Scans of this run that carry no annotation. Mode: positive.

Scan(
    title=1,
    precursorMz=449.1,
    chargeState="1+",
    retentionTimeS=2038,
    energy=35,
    data=[(287.1, 100.00)]
)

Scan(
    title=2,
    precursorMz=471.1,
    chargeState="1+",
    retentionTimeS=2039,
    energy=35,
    data=[(185.1, 27.47), (309.0, 100.00), (361.4, 3.99)]
)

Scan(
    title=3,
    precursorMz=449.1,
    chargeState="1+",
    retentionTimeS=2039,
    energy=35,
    data=[(287.1, 100.00)]
)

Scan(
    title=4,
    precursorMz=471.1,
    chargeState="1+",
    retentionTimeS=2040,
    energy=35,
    data=[(185.1, 30.35), (308.2, 3.69), (309.0, 100.00)]
)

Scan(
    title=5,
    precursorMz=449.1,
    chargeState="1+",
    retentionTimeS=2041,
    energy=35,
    data=[(287.1, 100.00)]
)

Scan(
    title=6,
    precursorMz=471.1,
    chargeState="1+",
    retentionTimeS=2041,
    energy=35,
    data=[(185.1, 26.00), (309.0, 100.00)]
)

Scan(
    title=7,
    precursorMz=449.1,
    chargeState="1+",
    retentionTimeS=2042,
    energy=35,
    data=[(287.1, 100.00)]
)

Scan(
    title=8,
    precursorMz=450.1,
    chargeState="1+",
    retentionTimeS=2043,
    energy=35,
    data=[(287.1, 40.77), (288.1, 100.00)]
)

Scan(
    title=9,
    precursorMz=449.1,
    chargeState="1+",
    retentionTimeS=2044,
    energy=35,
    data=[(287.1, 100.00)]
)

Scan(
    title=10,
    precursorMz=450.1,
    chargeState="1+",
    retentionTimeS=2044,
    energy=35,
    data=[(287.1, 39.77), (288.1, 100.00)]
)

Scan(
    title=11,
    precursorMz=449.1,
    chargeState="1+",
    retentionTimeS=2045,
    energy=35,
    data=[(287.1, 100.00)]
)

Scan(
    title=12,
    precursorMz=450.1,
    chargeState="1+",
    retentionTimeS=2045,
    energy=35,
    data=[(287.2, 50.15), (288.1, 100.00)]
)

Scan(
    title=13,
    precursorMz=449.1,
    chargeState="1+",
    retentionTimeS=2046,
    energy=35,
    data=[(287.1, 100.00)]
)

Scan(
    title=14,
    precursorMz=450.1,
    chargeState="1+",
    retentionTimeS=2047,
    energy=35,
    data=[(287.1, 42.38), (288.1, 100.00)]
)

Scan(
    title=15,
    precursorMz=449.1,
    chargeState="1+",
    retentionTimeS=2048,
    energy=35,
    data=[(287.1, 100.00)]
)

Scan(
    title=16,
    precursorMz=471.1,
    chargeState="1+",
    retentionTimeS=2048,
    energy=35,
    data=[(185.0, 28.49), (309.0, 100.00)]
)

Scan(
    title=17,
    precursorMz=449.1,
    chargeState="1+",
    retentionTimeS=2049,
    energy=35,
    data=[(287.1, 100.00)]
)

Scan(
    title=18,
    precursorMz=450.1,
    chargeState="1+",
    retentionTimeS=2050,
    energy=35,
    data=[(287.1, 42.04), (288.1, 100.00), (432.2, 3.71)]
)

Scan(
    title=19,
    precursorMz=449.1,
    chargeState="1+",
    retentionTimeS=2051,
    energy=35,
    data=[(287.1, 100.00)]
)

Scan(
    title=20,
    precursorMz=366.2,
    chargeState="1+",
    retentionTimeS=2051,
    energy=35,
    data=[(127.1, 4.65), (209.2, 12.19), (231.0, 14.62), (248.3, 6.22), (249.1, 14.59), (266.1, 3.98), (269.2, 32.40), (295.1, 67.38), (313.0, 100.00), (330.9, 67.87)]
)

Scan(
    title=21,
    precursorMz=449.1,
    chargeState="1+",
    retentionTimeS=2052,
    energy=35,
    data=[(287.1, 100.00)]
)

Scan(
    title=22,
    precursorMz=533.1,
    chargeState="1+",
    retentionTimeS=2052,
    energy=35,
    data=[(285.1, 100.00)]
)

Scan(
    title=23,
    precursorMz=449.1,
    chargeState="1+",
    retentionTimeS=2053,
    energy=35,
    data=[(287.1, 100.00)]
)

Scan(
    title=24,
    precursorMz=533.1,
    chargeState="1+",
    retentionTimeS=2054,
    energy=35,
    data=[(285.1, 100.00)]
)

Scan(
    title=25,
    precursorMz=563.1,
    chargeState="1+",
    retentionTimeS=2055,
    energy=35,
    data=[(315.1, 100.00)]
)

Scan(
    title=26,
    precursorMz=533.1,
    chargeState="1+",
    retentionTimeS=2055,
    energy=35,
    data=[(285.1, 100.00)]
)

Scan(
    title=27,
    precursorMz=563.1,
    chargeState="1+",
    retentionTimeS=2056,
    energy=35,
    data=[(315.1, 100.00)]
)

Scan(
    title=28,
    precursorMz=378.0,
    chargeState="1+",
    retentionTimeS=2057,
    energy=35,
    data=[(310.0, 100.00)]
)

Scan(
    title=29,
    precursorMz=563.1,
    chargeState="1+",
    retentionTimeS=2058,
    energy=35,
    data=[(315.1, 100.00)]
)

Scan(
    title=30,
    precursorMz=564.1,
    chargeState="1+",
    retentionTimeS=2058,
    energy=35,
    data=[(315.2, 55.22), (316.2, 100.00)]
)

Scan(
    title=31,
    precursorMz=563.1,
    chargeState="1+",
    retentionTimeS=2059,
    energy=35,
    data=[(315.1, 100.00)]
)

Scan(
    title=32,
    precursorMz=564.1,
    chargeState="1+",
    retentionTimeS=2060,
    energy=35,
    data=[(315.2, 57.32), (316.1, 100.00)]
)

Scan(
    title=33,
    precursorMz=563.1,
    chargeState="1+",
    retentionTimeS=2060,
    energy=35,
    data=[(315.1, 100.00)]
)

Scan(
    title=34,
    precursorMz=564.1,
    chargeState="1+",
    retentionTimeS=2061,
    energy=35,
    data=[(315.2, 62.70), (316.1, 100.00)]
)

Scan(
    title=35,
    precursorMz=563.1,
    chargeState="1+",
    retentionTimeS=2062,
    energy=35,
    data=[(315.1, 100.00)]
)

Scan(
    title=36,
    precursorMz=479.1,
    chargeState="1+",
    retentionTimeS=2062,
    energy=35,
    data=[(317.1, 100.00)]
)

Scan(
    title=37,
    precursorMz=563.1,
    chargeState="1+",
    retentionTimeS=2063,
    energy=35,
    data=[(315.1, 100.00)]
)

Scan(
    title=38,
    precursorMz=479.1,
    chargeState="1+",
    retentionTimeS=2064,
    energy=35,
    data=[(317.1, 100.00)]
)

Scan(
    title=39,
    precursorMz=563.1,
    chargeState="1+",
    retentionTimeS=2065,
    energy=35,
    data=[(315.2, 100.00)]
)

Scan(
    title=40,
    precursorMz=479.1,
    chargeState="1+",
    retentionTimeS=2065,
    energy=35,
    data=[(317.1, 100.00)]
)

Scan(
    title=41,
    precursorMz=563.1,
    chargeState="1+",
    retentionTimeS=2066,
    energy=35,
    data=[(315.1, 100.00)]
)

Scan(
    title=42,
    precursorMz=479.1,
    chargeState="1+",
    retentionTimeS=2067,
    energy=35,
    data=[(317.1, 100.00)]
)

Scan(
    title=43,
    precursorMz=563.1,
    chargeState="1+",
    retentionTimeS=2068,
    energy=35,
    data=[(315.1, 100.00)]
)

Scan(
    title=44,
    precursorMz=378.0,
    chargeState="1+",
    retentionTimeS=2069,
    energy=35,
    data=[(310.0, 100.00)]
)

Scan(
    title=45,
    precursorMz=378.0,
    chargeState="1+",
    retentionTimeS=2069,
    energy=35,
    data=[(310.0, 100.00)]
)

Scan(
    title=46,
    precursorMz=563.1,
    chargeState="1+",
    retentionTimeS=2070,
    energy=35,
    data=[(269.2, 4.06), (315.1, 100.00), (517.1, 3.03), (545.2, 5.48)]
)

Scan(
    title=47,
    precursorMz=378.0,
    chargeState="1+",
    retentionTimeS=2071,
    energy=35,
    data=[(309.9, 100.00)]
)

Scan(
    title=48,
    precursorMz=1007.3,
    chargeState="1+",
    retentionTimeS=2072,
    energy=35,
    data=[(471.2, 7.43), (472.3, 7.09), (473.1, 8.91), (699.0, 10.08), (707.2, 6.71), (827.2, 7.60), (843.2, 12.36), (844.2, 79.00), (845.3, 100.00), (859.3, 8.26), (944.2, 6.48), (945.3, 7.42), (946.0, 7.11), (962.0, 12.39), (962.7, 15.12), (963.5, 36.33), (971.3, 9.17), (974.3, 10.30), (975.2, 6.44), (977.3, 7.67), (988.4, 51.46), (989.3, 78.76)]
)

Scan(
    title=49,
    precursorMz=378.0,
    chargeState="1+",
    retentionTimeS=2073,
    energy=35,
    data=[(310.0, 100.00)]
)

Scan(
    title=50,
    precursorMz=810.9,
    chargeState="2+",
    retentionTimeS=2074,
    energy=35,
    data=[(308.2, 5.53), (456.2, 3.51), (666.0, 26.81), (679.8, 56.10), (680.4, 46.58), (722.4, 15.21), (723.0, 11.51), (727.7, 8.53), (736.3, 100.00), (737.0, 99.12), (788.1, 33.30), (792.8, 5.90), (793.5, 13.32), (801.6, 6.88), (994.5, 6.71), (1065.5, 14.23), (1066.5, 6.81), (1164.5, 30.86), (1165.5, 16.87), (1166.6, 3.72), (1221.6, 12.50), (1222.6, 5.46)]
)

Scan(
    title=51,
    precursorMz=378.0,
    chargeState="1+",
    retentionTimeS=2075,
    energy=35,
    data=[(310.0, 100.00)]
)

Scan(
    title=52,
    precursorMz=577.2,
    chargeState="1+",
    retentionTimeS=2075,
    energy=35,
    data=[(283.1, 100.00), (445.0, 78.12)]
)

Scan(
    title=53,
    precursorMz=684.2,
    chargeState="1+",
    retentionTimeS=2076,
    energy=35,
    data=[(205.2, 18.59), (217.1, 10.09), (265.0, 38.79), (351.2, 8.94), (369.0, 10.52), (383.2, 10.45), (401.0, 100.00), (418.3, 12.70), (419.0, 27.59), (521.4, 8.89), (522.4, 21.73), (597.5, 18.80), (613.2, 13.37), (630.9, 11.33), (637.4, 9.03), (640.5, 12.23), (648.5, 22.55), (649.3, 19.12), (652.1, 8.80), (665.6, 10.84), (666.4, 43.26), (667.3, 20.50)]
)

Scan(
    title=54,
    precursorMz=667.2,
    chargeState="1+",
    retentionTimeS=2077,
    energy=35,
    data=[(287.2, 6.93), (400.5, 11.23), (401.3, 10.28), (417.3, 8.65), (418.4, 30.30), (419.4, 10.72), (452.2, 11.47), (463.2, 7.89), (478.2, 10.78), (503.1, 11.51), (505.4, 11.27), (510.2, 57.96), (512.1, 7.95), (513.2, 18.86), (533.6, 6.43), (535.1, 14.76), (605.3, 100.00), (617.2, 20.45), (623.4, 25.07), (631.2, 23.08), (635.2, 71.39), (649.1, 75.34)]
)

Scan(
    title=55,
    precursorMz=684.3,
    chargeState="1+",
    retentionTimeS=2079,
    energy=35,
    data=[(205.1, 20.07), (217.1, 12.81), (265.1, 52.34), (330.2, 16.15), (331.2, 10.99), (369.1, 9.31), (383.3, 20.57), (385.1, 8.38), (401.1, 100.00), (418.7, 59.18), (419.4, 8.34), (522.3, 11.52), (526.9, 8.48), (597.4, 15.89), (598.5, 12.18), (613.1, 15.61), (630.6, 13.05), (640.3, 8.74), (648.8, 23.68), (653.7, 9.50), (665.5, 9.99), (666.3, 35.89)]
)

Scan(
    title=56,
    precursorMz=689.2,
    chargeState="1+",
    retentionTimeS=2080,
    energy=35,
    data=[(441.2, 4.48), (603.2, 10.38), (645.2, 100.00)]
)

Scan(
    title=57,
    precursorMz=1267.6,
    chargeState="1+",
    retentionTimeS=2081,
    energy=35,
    data=[(363.1, 20.48), (441.0, 21.51), (460.5, 14.58), (511.3, 15.78), (563.2, 12.77), (597.1, 13.35), (733.1, 13.46), (810.5, 21.81), (913.6, 14.15), (942.6, 18.19), (959.4, 35.47), (994.4, 12.99), (1050.8, 12.94), (1080.3, 19.32), (1086.7, 17.97), (1091.7, 13.06), (1095.2, 16.75), (1105.1, 49.93), (1223.2, 87.84), (1224.0, 22.46), (1231.7, 15.92), (1249.3, 100.00)]
)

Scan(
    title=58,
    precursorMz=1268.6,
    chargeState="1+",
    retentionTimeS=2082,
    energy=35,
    data=[(441.3, 23.84), (811.0, 36.57), (819.3, 24.33), (857.5, 37.87), (879.4, 30.62), (959.5, 29.03), (960.4, 31.96), (1049.4, 37.01), (1056.4, 31.08), (1088.2, 25.15), (1092.5, 23.58), (1105.7, 33.54), (1106.5, 41.11), (1182.0, 23.41), (1195.4, 26.17), (1209.2, 40.89), (1218.4, 51.22), (1224.0, 81.84), (1224.7, 43.24), (1228.1, 38.92), (1247.8, 44.31), (1250.4, 100.00)]
)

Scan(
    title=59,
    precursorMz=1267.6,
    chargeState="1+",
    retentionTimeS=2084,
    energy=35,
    data=[(543.5, 16.33), (647.1, 22.25), (730.6, 31.49), (772.8, 24.32), (958.7, 16.67), (959.4, 56.84), (960.0, 15.81), (1008.5, 17.13), (1062.3, 18.08), (1079.8, 25.34), (1087.2, 17.80), (1105.3, 77.54), (1115.4, 16.27), (1173.2, 31.49), (1205.4, 20.25), (1207.5, 37.33), (1222.4, 18.35), (1223.3, 100.00), (1225.6, 22.47), (1235.4, 28.27), (1237.4, 35.45), (1249.2, 86.18)]
)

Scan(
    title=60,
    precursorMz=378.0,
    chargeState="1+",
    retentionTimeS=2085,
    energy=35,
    data=[(310.0, 100.00)]
)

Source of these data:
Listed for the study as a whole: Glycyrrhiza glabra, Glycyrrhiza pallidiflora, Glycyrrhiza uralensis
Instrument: LTQ-FT (Thermo Fisher Scientific)
This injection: isolate: KDRI2022_SE34_GP0001; tissue: leaf; organism: Glycyrrhiza pallidiflora
Title: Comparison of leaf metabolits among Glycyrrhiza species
